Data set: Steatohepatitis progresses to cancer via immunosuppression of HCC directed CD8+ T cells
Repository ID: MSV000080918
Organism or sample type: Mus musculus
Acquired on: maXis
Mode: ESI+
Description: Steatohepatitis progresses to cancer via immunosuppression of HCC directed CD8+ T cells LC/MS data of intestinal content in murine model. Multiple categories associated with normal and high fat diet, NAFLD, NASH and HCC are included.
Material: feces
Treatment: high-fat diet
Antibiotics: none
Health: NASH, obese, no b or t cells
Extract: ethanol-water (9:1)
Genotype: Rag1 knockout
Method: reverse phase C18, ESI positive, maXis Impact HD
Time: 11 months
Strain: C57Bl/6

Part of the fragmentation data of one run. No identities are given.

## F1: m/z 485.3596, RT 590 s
197.082 15
237.111 3
321.280 6
322.284 4
441.298 2
469.306 3
482.364 6
483.308 8
483.381 67
485.360 100

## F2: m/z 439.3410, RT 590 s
121.103 3
149.096 2
211.076 2
211.090 2
276.137 2
299.198 3
401.341 4
437.283 3
437.346 2
439.340 100

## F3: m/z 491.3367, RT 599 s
81.068 10
95.084 24
279.235 100
280.237 25
377.296 13
475.377 22
488.351 12
489.351 24
489.394 10
491.339 19

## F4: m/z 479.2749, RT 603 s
109.102 4
123.116 5
165.089 6
171.143 4
441.380 5
442.340 4
442.380 6
459.349 9
477.396 25
479.276 100

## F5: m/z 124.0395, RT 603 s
80.049 7
124.041 100

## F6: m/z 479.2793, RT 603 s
121.102 3
137.139 3
165.093 4
201.167 3
363.320 4
453.380 3
459.351 5
459.376 7
477.391 13
479.279 100

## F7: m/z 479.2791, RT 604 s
165.093 8
262.159 4
441.368 4
443.388 5
459.357 11
476.346 4
476.386 7
477.303 4
477.387 24
479.280 100

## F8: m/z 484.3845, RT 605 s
144.104 16
169.022 11
220.154 11
396.679 11
453.372 11
481.306 16
481.365 100
482.300 13
482.377 34
484.385 72

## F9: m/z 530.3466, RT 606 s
119.085 100
120.085 22
197.081 72
251.089 29
251.126 26
263.134 29
279.228 21
513.312 32
527.342 23
528.329 22

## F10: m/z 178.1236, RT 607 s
119.050 14
120.053 7
176.094 6
178.126 100

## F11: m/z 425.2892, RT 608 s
83.085 1
109.103 1
149.098 1
163.113 1
165.092 11
166.102 1
177.095 2
205.121 3
405.341 1
425.290 100

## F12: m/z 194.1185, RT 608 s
97.099 6
135.046 37
148.092 7
178.987 5
194.121 100

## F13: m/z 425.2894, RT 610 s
165.093 21
177.092 2
191.107 2
203.107 2
205.126 2
231.140 3
345.284 2
387.323 1
423.292 1
425.289 100

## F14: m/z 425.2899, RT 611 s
83.084 3
163.115 1
165.094 16
166.094 2
183.040 2
205.122 2
340.838 1
387.334 2
423.345 1
425.290 100

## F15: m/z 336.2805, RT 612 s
75.042 12
88.053 13
93.055 15
186.077 10
187.134 21
196.142 22
204.138 10
205.147 46
224.153 15
336.280 100

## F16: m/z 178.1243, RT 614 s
101.100 9
104.054 6
136.080 8
144.103 7
149.012 14
178.126 100

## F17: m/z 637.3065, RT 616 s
147.119 3
239.048 3
337.025 15
393.087 14
525.180 11
526.186 3
581.245 49
582.252 13
583.256 4
637.306 100

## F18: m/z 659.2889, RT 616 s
339.288 38
340.293 21
341.292 2
363.214 2
639.302 2
656.468 3
656.546 2
657.464 5
657.545 5
659.289 100

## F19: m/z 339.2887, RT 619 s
337.273 13
339.289 100

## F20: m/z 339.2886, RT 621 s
337.273 16
339.288 100

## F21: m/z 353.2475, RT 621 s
123.085 3
132.015 3
140.103 3
187.140 3
315.165 3
334.279 3
339.192 4
351.228 4
351.290 37
353.246 100

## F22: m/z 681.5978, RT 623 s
339.289 33
340.293 7
351.289 18
352.289 2
365.304 100
366.306 23
367.309 2
638.313 2

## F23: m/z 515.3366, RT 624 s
175.076 2
197.081 2
234.089 4
235.101 4
337.256 2
462.278 2
497.321 2
498.332 2
513.355 11
515.339 100

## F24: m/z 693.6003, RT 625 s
351.289 100
352.291 18
353.298 4
363.286 4
365.303 69
366.309 17
691.497 3

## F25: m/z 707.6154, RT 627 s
184.075 31
363.291 14
364.295 4
365.305 100
366.308 25
704.578 6
705.589 6

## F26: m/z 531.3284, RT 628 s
119.088 8
251.090 71
252.099 13
263.163 7
361.287 6
493.271 6
529.296 18
529.350 19
529.422 8
531.331 100

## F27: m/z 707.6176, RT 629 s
184.075 51
185.078 6
351.290 5
363.288 9
364.289 4
365.305 100
366.308 25
367.310 4
704.575 8
705.590 7

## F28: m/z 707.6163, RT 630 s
125.001 6
184.075 65
185.077 5
351.290 9
363.289 6
364.292 3
365.304 100
366.308 26
704.584 6
705.592 8

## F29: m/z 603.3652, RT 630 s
184.075 3
231.069 2
339.226 5
600.349 3
600.434 16
600.510 2
601.291 4
601.350 9
601.437 14
603.366 100

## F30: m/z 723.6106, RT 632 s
184.074 3
363.287 28
364.291 9
365.305 100
366.307 15
381.298 10
382.305 3
427.179 2
666.486 2
685.446 3
